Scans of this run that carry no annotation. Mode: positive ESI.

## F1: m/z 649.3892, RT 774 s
idx | m/z | I
1 | 301.0609 | 69
2 | 490.3276 | 69
3 | 588.3561 | 69
4 | 601.3752 | 71
5 | 605.3479 | 100
6 | 606.7267 | 68
7 | 619.3787 | 72
8 | 631.3765 | 88
9 | 647.0997 | 144
10 | 649.3875 | 999

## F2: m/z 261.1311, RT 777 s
idx | m/z | I
1 | 87.9052 | 50
2 | 104.1448 | 46
3 | 147.0321 | 58
4 | 170.0344 | 44
5 | 188.0460 | 48
6 | 188.0966 | 42
7 | 235.8812 | 53
8 | 244.0345 | 65
9 | 259.0532 | 89
10 | 261.1313 | 999

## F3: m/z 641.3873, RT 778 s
idx | m/z | I
1 | 190.0177 | 38
2 | 236.1349 | 37
3 | 237.1503 | 70
4 | 292.1424 | 42
5 | 427.2282 | 307
6 | 428.2334 | 195
7 | 429.2224 | 59
8 | 593.6109 | 37
9 | 608.4292 | 42
10 | 641.3842 | 999

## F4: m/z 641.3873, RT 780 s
idx | m/z | I
1 | 237.1477 | 39
2 | 244.0293 | 38
3 | 409.2224 | 38
4 | 427.2273 | 695
5 | 428.2305 | 184
6 | 477.3145 | 109
7 | 478.3285 | 69
8 | 638.2415 | 47
9 | 639.1368 | 41
10 | 641.3866 | 999

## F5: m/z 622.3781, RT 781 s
idx | m/z | I
1 | 370.2277 | 52
2 | 404.3788 | 38
3 | 445.0564 | 43
4 | 550.3472 | 42
5 | 551.3526 | 62
6 | 578.3506 | 64
7 | 592.3705 | 62
8 | 594.3763 | 93
9 | 604.3710 | 127
10 | 622.3785 | 999

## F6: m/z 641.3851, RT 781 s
idx | m/z | I
1 | 166.9909 | 56
2 | 306.0013 | 61
3 | 427.2321 | 413
4 | 428.2351 | 212
5 | 430.2466 | 52
6 | 477.3168 | 110
7 | 594.6929 | 58
8 | 596.0673 | 52
9 | 639.2833 | 52
10 | 641.3856 | 999

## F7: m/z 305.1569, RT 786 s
idx | m/z | I
1 | 172.8619 | 99
2 | 204.0684 | 122
3 | 227.1657 | 93
4 | 235.9056 | 97
5 | 236.0890 | 122
6 | 239.1618 | 158
7 | 246.8857 | 113
8 | 262.0571 | 131
9 | 265.8890 | 104
10 | 305.1558 | 999

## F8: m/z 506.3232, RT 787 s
idx | m/z | I
1 | 80.9339 | 52
2 | 166.0559 | 54
3 | 184.0723 | 999
4 | 185.0739 | 214
5 | 219.0382 | 57
6 | 324.2703 | 67
7 | 437.1971 | 170
8 | 453.7391 | 53
9 | 488.3227 | 64
10 | 506.3238 | 385

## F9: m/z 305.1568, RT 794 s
idx | m/z | I
1 | 118.0661 | 75
2 | 207.0247 | 56
3 | 214.0799 | 71
4 | 231.0309 | 71
5 | 256.0319 | 57
6 | 285.6946 | 66
7 | 286.1119 | 127
8 | 287.0890 | 66
9 | 295.1302 | 62
10 | 305.1584 | 999

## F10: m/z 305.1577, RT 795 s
idx | m/z | I
1 | 130.0626 | 82
2 | 175.0356 | 70
3 | 195.0746 | 92
4 | 207.0633 | 78
5 | 242.1089 | 105
6 | 246.1142 | 72
7 | 289.8916 | 80
8 | 295.1284 | 154
9 | 303.1370 | 114
10 | 305.1552 | 999

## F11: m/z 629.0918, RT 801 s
idx | m/z | I
1 | 280.0310 | 50
2 | 283.0234 | 54
3 | 380.0470 | 50
4 | 491.0369 | 65
5 | 551.0569 | 75
6 | 593.0656 | 124
7 | 611.0789 | 999
8 | 612.0830 | 305
9 | 613.0845 | 61
10 | 629.0909 | 724

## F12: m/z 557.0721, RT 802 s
idx | m/z | I
1 | 243.0288 | 191
2 | 247.0631 | 302
3 | 441.0586 | 561
4 | 442.0644 | 153
5 | 469.0524 | 251
6 | 473.0493 | 775
7 | 474.0510 | 308
8 | 529.0767 | 999
9 | 530.0797 | 358
10 | 557.0715 | 492

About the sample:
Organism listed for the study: Microbial and fungal isolates from lichen
Acquired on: maXis
Material: agar culture extract
Title: Lichen isolates
